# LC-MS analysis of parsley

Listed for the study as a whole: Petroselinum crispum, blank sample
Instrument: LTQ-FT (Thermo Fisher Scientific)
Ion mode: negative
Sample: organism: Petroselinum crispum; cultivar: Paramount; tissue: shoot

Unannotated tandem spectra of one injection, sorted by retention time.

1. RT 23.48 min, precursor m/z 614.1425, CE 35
596.243 0.59
595.464 0.15
485.155 0.87
484.340 0.32
467.274 0.09
341.102 0.92
340.042 0.96
309.161 1.00
308.064 0.83
307.049 0.90
306.100 0.77
304.111 0.18
290.267 0.13
273.054 0.61
272.230 0.44
255.125 0.12
254.227 0.41
179.217 0.10

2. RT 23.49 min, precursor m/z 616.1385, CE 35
598.140 0.31
499.149 0.04
487.256 0.28
486.153 0.15
343.118 0.34
342.010 0.33
310.316 0.03
309.198 1.00
308.151 0.91
307.055 0.23
306.044 0.06
274.088 0.03
273.049 0.29
272.096 0.25
254.966 0.05
253.972 0.12
211.057 0.05
179.068 0.04

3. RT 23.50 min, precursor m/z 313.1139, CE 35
295.031 0.14
269.070 0.02
268.074 0.02
267.164 1.00
229.052 0.06
177.216 0.02

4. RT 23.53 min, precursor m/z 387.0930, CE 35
369.063 0.05
359.028 0.02
341.197 0.81
327.130 0.06
297.088 0.03
267.077 0.37
225.086 1.00
197.108 0.41
195.057 0.03
182.047 0.05
161.000 0.02
153.042 0.81
138.033 0.10
123.052 0.12

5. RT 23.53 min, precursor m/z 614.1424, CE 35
596.225 0.43
567.808 0.04
485.170 0.46
484.281 0.19
467.358 0.04
341.079 0.66
340.235 0.43
309.213 0.34
308.169 0.66
307.099 1.00
306.108 0.74
304.206 0.10
290.199 0.04
273.185 0.31
272.205 0.52
255.052 0.14
254.147 0.29
211.244 0.04

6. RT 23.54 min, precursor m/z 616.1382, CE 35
598.010 0.26
487.190 0.25
486.261 0.14
485.578 0.06
342.981 0.40
342.007 0.51
310.055 0.06
309.171 1.00
308.073 0.96
307.181 0.12
306.150 0.14
291.124 0.12
289.855 0.10
273.023 0.34
272.161 0.27
255.117 0.08
254.150 0.16
179.174 0.06

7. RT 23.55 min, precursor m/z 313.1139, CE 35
298.257 0.07
294.689 0.02
267.065 1.00

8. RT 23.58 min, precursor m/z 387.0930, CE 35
369.093 0.03
341.099 0.93
327.122 0.06
296.990 0.02
266.982 0.44
225.047 1.00
197.031 0.44
195.107 0.03
182.070 0.02
163.114 0.05
153.012 0.83
138.002 0.15
123.009 0.11

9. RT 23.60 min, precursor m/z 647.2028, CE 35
629.483 0.02
615.245 0.41
605.277 1.00
601.186 0.04
587.295 0.64
573.208 0.14
569.380 0.21
514.480 0.02
453.374 0.05
415.145 0.08
397.232 0.14
379.319 0.08
377.175 0.05
316.295 0.04
265.155 0.18
191.221 0.02

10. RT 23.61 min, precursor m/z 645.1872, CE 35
603.213 0.06
585.274 1.00
567.337 0.21
513.173 0.30
453.169 0.15
435.064 0.05

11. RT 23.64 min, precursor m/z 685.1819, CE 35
667.137 1.00
625.221 0.16
581.176 0.10
539.087 0.11
521.113 0.17
363.175 0.04
345.022 0.03
321.017 0.05
303.058 0.05

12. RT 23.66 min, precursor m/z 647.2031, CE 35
615.174 0.68
605.236 0.94
587.227 1.00
573.311 0.09
555.360 0.05
529.470 0.03
515.203 0.04
511.285 0.04
493.180 0.03
455.211 0.03
450.832 0.04
439.437 0.04
415.051 0.33
397.264 0.11
306.981 0.03
283.105 0.08
265.119 0.26
221.065 0.03

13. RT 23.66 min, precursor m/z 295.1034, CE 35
251.185 0.51
249.017 0.10
237.194 0.02
224.974 0.03
211.021 0.03
204.985 0.02
203.084 0.03
187.008 0.03
178.991 0.04
161.102 0.03
142.877 0.03
133.045 1.00
118.872 0.09
114.981 0.11
112.934 0.12
100.972 0.10
89.045 0.05

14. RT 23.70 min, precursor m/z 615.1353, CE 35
597.181 0.15
486.105 0.26
342.002 0.48
308.170 1.00
306.158 0.16
290.104 0.04
272.154 0.43
254.125 0.14
210.068 0.04
179.032 0.03

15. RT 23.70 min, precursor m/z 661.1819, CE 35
643.260 0.36
629.224 1.00
619.326 0.10
611.445 0.02
601.402 0.12
587.176 0.02
585.318 0.52
569.280 0.06
567.279 0.16
534.963 0.02
525.204 0.03
513.265 0.23
507.246 0.03
495.196 0.06
471.328 0.78
452.972 0.08
435.306 0.03
411.162 0.05

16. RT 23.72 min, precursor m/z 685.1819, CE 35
667.161 1.00
625.189 0.16
581.201 0.14
539.046 0.10
521.163 0.17
362.972 0.04
345.228 0.02
321.021 0.08
303.126 0.05

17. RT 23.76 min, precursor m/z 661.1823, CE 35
643.254 0.20
629.245 1.00
619.153 0.08
617.258 0.02
611.085 0.02
601.231 0.07
585.246 0.49
583.177 0.02
568.889 0.03
567.269 0.12
553.086 0.02
513.182 0.18
495.199 0.04
471.149 0.72
453.265 0.03
435.215 0.04
411.248 0.03
393.217 0.02

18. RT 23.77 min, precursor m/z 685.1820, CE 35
667.086 1.00
625.268 0.12
581.213 0.12
539.010 0.06
521.197 0.22
363.017 0.03
321.139 0.06
303.006 0.08

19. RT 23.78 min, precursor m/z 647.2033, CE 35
629.269 0.03
615.130 0.31
606.135 0.04
605.302 1.00
587.248 0.89
586.612 0.04
573.169 0.04
567.332 0.05
555.203 0.13
528.682 0.03
493.213 0.06
439.081 0.02
415.145 0.20
397.012 0.08
379.134 0.04
317.147 0.06
283.247 0.08
265.160 0.07

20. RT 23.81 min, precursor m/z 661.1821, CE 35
643.283 0.21
629.246 1.00
619.254 0.08
617.296 0.03
611.180 0.04
601.288 0.08
585.278 0.51
568.940 0.05
567.238 0.08
535.216 0.03
525.170 0.04
513.215 0.25
495.175 0.03
471.241 0.86
453.017 0.07
435.166 0.03
411.042 0.03
317.211 0.02

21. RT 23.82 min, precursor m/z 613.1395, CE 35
595.086 0.40
569.250 0.02
523.205 0.02
511.393 0.02
484.153 0.62
466.059 0.04
449.185 0.04
340.044 0.72
308.127 0.71
306.174 1.00
304.156 0.08
290.230 0.02
287.912 0.03
272.125 0.60
254.108 0.31
210.255 0.06
185.200 0.04
179.088 0.06

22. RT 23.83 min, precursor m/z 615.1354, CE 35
597.275 0.13
568.813 0.03
486.684 0.04
486.030 0.42
468.479 0.02
341.993 0.37
308.163 1.00
306.195 0.15
290.185 0.03
272.200 0.31
254.089 0.14
179.048 0.03

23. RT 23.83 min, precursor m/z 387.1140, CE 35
341.130 0.66
327.076 0.06
297.148 0.04
267.087 0.34
225.089 1.00
197.030 0.40
195.156 0.02
182.113 0.03
163.104 0.02
161.146 0.03
153.063 0.77
138.061 0.12
122.991 0.09

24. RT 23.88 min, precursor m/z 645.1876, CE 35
613.145 0.04
603.254 0.07
599.101 0.02
585.101 1.00
567.189 0.25
553.206 0.03
513.150 0.35
453.124 0.16
435.008 0.04
380.949 0.03
321.340 0.03

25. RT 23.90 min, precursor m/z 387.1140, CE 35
369.049 0.06
341.169 0.80
327.090 0.07
266.996 0.42
239.084 0.02
225.033 1.00
197.076 0.40
194.997 0.04
182.121 0.02
163.046 0.03
161.045 0.03
153.078 0.88
138.057 0.12
122.972 0.08

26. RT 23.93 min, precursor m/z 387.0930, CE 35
369.076 0.04
341.204 0.59
327.159 0.03
267.092 0.29
239.232 0.03
225.090 1.00
197.112 0.32
194.924 0.02
182.080 0.04
163.048 0.04
153.065 0.66
138.053 0.08
123.023 0.07

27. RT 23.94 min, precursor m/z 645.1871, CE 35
603.323 0.12
585.236 1.00
581.091 0.04
567.302 0.39
525.473 0.03
513.204 0.48
453.147 0.20
435.482 0.02
381.344 0.03
363.187 0.03

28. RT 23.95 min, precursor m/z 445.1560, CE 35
401.139 0.02
399.265 1.00

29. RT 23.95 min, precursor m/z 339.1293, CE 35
321.215 0.05
297.186 0.03
295.157 0.04
293.208 0.18
279.183 0.16
233.001 0.03
216.175 0.05
207.129 1.00
160.820 0.04
159.034 0.03

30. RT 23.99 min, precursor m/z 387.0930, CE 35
369.076 0.03
341.063 0.88
327.131 0.06
315.027 0.03
296.992 0.03
267.086 0.34
225.064 1.00
197.060 0.35
195.044 0.03
181.952 0.03
163.090 0.06
153.058 0.81
138.017 0.17
123.016 0.07

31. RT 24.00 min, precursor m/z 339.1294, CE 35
321.174 0.02
297.154 0.08
295.349 0.02
293.045 0.17
279.083 0.11
215.995 0.07
207.121 1.00
161.025 0.09
112.983 0.04

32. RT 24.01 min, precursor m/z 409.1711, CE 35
391.088 0.03
363.201 1.00
229.161 0.03
178.977 0.10

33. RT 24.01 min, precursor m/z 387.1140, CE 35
368.918 0.06
341.213 0.63
327.109 0.06
297.066 0.02
266.993 0.31
225.049 1.00
197.086 0.33
195.148 0.02
162.945 0.03
153.066 0.73
138.034 0.09
123.013 0.05

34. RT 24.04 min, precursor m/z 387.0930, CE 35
368.989 0.05
341.142 0.74
326.989 0.08
297.010 0.08
267.068 0.40
239.100 0.04
225.061 1.00
197.043 0.36
182.157 0.05
181.055 0.02
163.043 0.02
160.987 0.03
153.023 0.74
137.973 0.12
123.002 0.08

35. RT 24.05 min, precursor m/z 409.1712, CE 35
365.355 0.03
363.243 1.00
325.060 0.04
305.063 0.02
291.055 0.02
277.213 0.03
210.957 0.03
178.852 0.07

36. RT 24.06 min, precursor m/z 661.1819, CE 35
644.232 0.33
630.178 1.00
629.414 0.08
620.152 0.07
617.892 0.11
612.528 0.08
602.647 0.07
602.046 0.21
586.268 0.44
585.286 0.07
570.212 0.06
514.246 0.15
513.297 0.10
472.170 0.38
471.206 0.34
454.317 0.05
412.285 0.09
411.342 0.06

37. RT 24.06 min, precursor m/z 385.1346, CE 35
355.297 0.02
339.202 1.00
222.962 0.08

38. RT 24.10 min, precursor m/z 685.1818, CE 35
667.212 1.00
643.240 0.03
625.297 0.16
581.232 0.18
538.935 0.09
521.212 0.20
362.689 0.07
345.150 0.03
320.989 0.06
303.167 0.06
285.185 0.02

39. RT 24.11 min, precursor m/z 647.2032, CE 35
629.384 0.04
615.222 0.34
605.270 0.91
587.271 1.00
586.568 0.11
573.024 0.04
569.043 0.16
555.045 0.07
529.375 0.04
515.273 0.04
511.404 0.03
471.444 0.03
455.229 0.04
453.479 0.05
415.126 0.33
397.267 0.11
379.273 0.07
265.184 0.25

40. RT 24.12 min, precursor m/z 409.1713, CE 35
365.927 0.02
365.046 0.09
363.232 1.00
349.117 0.02
245.255 0.02
179.075 0.06

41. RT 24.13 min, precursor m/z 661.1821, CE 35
644.241 0.45
643.474 0.09
630.259 1.00
629.273 0.31
620.251 0.06
612.255 0.05
586.208 0.58
585.371 0.21
568.173 0.15
515.427 0.10
514.172 0.15
513.253 0.06
507.896 0.05
496.335 0.07
495.014 0.05
472.266 0.28
471.132 0.41
436.208 0.05

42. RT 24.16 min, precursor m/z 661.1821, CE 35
643.176 0.27
629.315 1.00
619.269 0.11
601.250 0.10
585.304 0.45
567.207 0.08
513.282 0.25
507.379 0.03
495.340 0.04
471.200 0.68
453.233 0.08
435.202 0.03
429.143 0.03
411.171 0.05

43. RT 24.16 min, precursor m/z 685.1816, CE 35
667.097 1.00
625.190 0.10
581.129 0.11
539.184 0.09
521.199 0.19
479.207 0.02
362.909 0.06
320.868 0.05
303.083 0.07

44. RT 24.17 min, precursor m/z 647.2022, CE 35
629.181 0.36
615.258 0.21
605.262 0.90
604.648 0.06
587.153 1.00
585.249 0.07
573.125 0.09
571.221 0.11
555.160 0.07
529.107 0.06
513.089 0.05
499.170 0.06
471.302 0.46
439.176 0.05
415.226 0.17
397.301 0.16
377.295 0.05
265.182 0.16

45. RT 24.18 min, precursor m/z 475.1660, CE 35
429.196 1.00
385.172 0.16

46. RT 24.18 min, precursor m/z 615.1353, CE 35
597.131 0.11
570.858 0.03
569.253 0.03
513.356 0.10
497.034 0.04
486.234 0.47
429.223 0.05
387.310 0.02
342.080 0.51
341.368 0.11
310.293 0.02
308.089 1.00
306.047 0.14
272.996 0.04
272.154 0.56
254.173 0.07
210.265 0.09
179.127 0.10

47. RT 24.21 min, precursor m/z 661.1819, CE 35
643.317 0.19
642.676 0.03
629.178 1.00
619.330 0.10
601.211 0.07
585.294 0.35
567.209 0.11
525.126 0.03
513.198 0.15
507.265 0.02
495.253 0.06
471.189 0.70
453.179 0.05
435.164 0.03
429.262 0.03
421.216 0.02
411.238 0.05
403.179 0.02

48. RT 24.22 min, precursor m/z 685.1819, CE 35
667.208 1.00
643.104 0.03
625.129 0.05
581.175 0.16
553.248 0.02
539.013 0.05
521.189 0.22
479.059 0.02
437.214 0.03
363.120 0.02
345.069 0.02
320.972 0.03
303.027 0.05

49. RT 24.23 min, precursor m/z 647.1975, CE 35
629.275 0.53
615.264 0.20
605.236 0.46
587.371 0.42
586.625 0.11
585.333 0.05
571.104 0.16
553.100 0.07
529.300 0.05
515.222 0.04
499.257 0.18
481.224 0.10
471.168 1.00
439.134 0.10
421.085 0.05
415.167 0.11
397.238 0.05
265.150 0.09

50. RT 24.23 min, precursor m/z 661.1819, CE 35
644.303 0.24
643.592 0.08
630.191 1.00
629.220 0.16
620.182 0.13
618.108 0.06
602.300 0.10
586.204 0.30
585.243 0.16
568.286 0.07
567.453 0.10
514.403 0.14
513.782 0.06
513.057 0.10
472.233 0.38
471.206 0.42
454.299 0.06
436.308 0.05

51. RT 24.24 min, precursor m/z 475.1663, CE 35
457.162 0.05
429.108 1.00
415.138 0.03
411.245 0.03
385.150 0.33
355.249 0.10

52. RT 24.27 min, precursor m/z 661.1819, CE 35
643.216 0.27
629.212 1.00
619.271 0.10
601.178 0.08
585.241 0.36
567.166 0.09
549.263 0.02
513.184 0.19
495.207 0.04
471.266 0.55
453.161 0.04
439.303 0.02
435.103 0.03
429.142 0.02
411.218 0.02
403.147 0.03

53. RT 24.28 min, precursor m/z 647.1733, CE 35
629.238 0.65
615.252 0.26
605.260 0.65
587.327 0.42
586.698 0.21
585.179 0.07
571.207 0.22
553.169 0.10
514.097 0.04
499.135 0.15
481.279 0.07
471.244 1.00
439.181 0.09
421.228 0.05
415.333 0.16
411.145 0.08
397.090 0.04
379.190 0.04

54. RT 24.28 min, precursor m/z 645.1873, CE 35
603.405 0.08
601.066 0.03
585.311 1.00
567.316 0.32
535.109 0.02
513.162 0.41
453.203 0.15
435.408 0.04
381.113 0.08

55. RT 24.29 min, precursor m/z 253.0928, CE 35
235.113 0.19
233.085 0.20
217.130 0.03
208.757 0.07
207.074 1.00
205.174 0.05
194.847 0.04
193.246 0.03
191.004 0.02
189.158 0.02
165.143 0.10
146.991 0.02
143.158 0.03
123.933 0.03
116.935 0.39
96.962 0.05

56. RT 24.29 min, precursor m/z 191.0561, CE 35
172.948 0.60
171.003 0.12
159.044 0.02
155.009 0.04
146.901 0.07
129.028 0.03
127.013 0.36
110.942 1.00
108.942 0.09
92.939 0.26
86.968 0.07
85.042 0.30
70.969 0.03

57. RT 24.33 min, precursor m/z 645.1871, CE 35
613.535 0.04
603.244 0.12
585.209 1.00
567.288 0.30
553.301 0.02
535.209 0.02
513.165 0.32
481.158 0.04
453.186 0.14
435.281 0.02
381.277 0.02
349.224 0.03
320.954 0.03

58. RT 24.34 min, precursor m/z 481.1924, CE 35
463.165 0.58
437.123 0.14
434.985 0.73
407.359 0.54
391.120 0.32
383.206 1.00
363.233 0.55
362.405 0.23
349.312 0.64
341.241 0.64
319.089 0.42
295.136 0.20
287.960 0.16
273.300 0.20
203.163 0.14
141.815 0.20

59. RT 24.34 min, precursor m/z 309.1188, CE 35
291.106 0.18
273.067 0.04
262.929 0.16
249.281 0.04
209.019 0.04
188.802 0.02
185.997 0.02
160.913 0.07
147.035 1.00
145.063 0.03
130.857 0.05
128.931 0.28
119.014 0.09
112.854 0.05
111.126 0.03
100.972 0.16
88.957 0.04

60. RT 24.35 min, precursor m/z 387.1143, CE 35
369.013 0.05
341.212 0.57
327.141 0.05
311.097 0.04
297.051 0.02
267.100 0.50
224.961 1.00
197.091 0.50
195.042 0.04
162.947 0.03
161.083 0.03
152.996 0.87
137.963 0.12
123.012 0.08

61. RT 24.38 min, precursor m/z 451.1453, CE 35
433.258 0.03
404.914 0.11
391.196 0.02
359.335 0.02
333.215 0.02
243.048 1.00
225.066 0.02
206.983 0.05
195.179 0.43
180.101 0.04
165.067 0.06

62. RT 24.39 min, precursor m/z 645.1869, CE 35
613.263 0.04
603.356 0.08
585.206 1.00
567.239 0.28
535.119 0.02
513.155 0.36
453.196 0.12
434.925 0.02
381.018 0.03

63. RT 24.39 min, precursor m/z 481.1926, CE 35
463.860 0.11
463.077 1.00
445.358 0.20
435.086 1.00
419.960 0.16
415.122 0.19
413.086 0.24
391.339 0.15
383.223 0.47
362.997 0.30
349.189 0.11
325.117 0.62
321.140 0.21
305.047 0.14
300.767 0.16
261.100 0.22
258.977 0.15
160.829 0.11

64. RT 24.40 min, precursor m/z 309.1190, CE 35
294.088 0.03
291.169 0.13
273.138 0.06
265.110 0.03
263.123 0.14
255.241 0.03
247.296 0.04
223.090 0.02
161.075 0.02
149.163 0.03
146.922 1.00
142.929 0.09
131.081 0.03
129.077 0.23
118.920 0.06
112.987 0.13
100.928 0.10
89.113 0.04

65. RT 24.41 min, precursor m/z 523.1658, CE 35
505.005 0.38
490.983 0.27
477.258 0.33
475.065 0.09
471.370 0.17
457.386 0.14
438.515 0.12
405.344 0.25
390.798 0.15
348.977 0.17
341.022 0.30
337.241 0.15
331.263 0.12
315.225 1.00
310.310 0.23
245.072 0.14
175.067 0.17
158.873 0.11

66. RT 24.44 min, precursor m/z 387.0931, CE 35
369.328 0.03
359.206 0.03
341.087 0.62
327.170 0.03
314.945 0.03
297.057 0.05
266.997 0.38
239.170 0.04
224.973 1.00
197.069 0.31
194.982 0.04
163.003 0.07
152.966 0.81
138.065 0.11
123.006 0.05

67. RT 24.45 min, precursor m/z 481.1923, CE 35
463.217 1.00
437.365 0.25
435.391 0.41
412.217 0.13
394.198 0.15
381.195 0.06
376.973 0.14
375.356 0.07
352.295 0.27
347.052 0.12
338.854 0.20
335.010 0.07
331.265 0.08
325.249 0.26
272.985 0.15
260.193 0.09
232.209 0.18
230.961 0.10

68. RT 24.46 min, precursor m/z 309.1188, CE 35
291.206 0.28
272.916 0.04
264.769 0.02
263.111 0.08
247.198 0.04
209.074 0.02
186.093 0.04
179.171 0.05
159.081 0.02
146.984 1.00
143.129 0.04
129.107 0.31
118.989 0.09
113.090 0.13
101.058 0.12

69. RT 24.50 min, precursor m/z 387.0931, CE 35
369.039 0.03
341.179 0.50
327.137 0.06
296.952 0.05
267.128 0.37
260.328 0.02
259.012 0.02
239.217 0.02
225.014 1.00
197.052 0.38
195.019 0.02
163.087 0.03
153.073 0.81
138.016 0.15
122.928 0.09

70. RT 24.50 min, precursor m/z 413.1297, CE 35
395.212 0.11
369.288 0.07
367.219 1.00
353.287 0.03
297.225 0.05
295.065 0.02
237.197 0.03
174.895 0.03

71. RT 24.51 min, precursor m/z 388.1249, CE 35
370.231 0.92
352.020 0.05
344.291 0.04
342.212 0.07
328.177 1.00
326.207 0.52
300.231 0.10
268.087 0.05
267.001 0.03
226.101 0.12
225.081 0.09
198.213 0.03
197.107 0.07
154.114 0.07
153.049 0.07
138.088 0.03
122.984 0.02

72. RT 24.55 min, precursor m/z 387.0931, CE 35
369.127 0.04
341.153 0.54
327.117 0.05
297.157 0.03
266.970 0.35
224.976 1.00
221.016 0.02
197.061 0.27
195.050 0.05
163.107 0.03
160.852 0.02
152.958 0.72
137.984 0.12
123.041 0.08

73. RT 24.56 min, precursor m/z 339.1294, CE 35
321.049 0.07
297.208 0.08
295.177 0.03
293.169 0.70
279.131 0.19
246.213 0.03
233.126 0.04
207.100 1.00
161.082 0.06

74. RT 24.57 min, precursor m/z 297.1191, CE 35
279.317 0.04
269.164 0.03
251.201 1.00
135.035 0.03
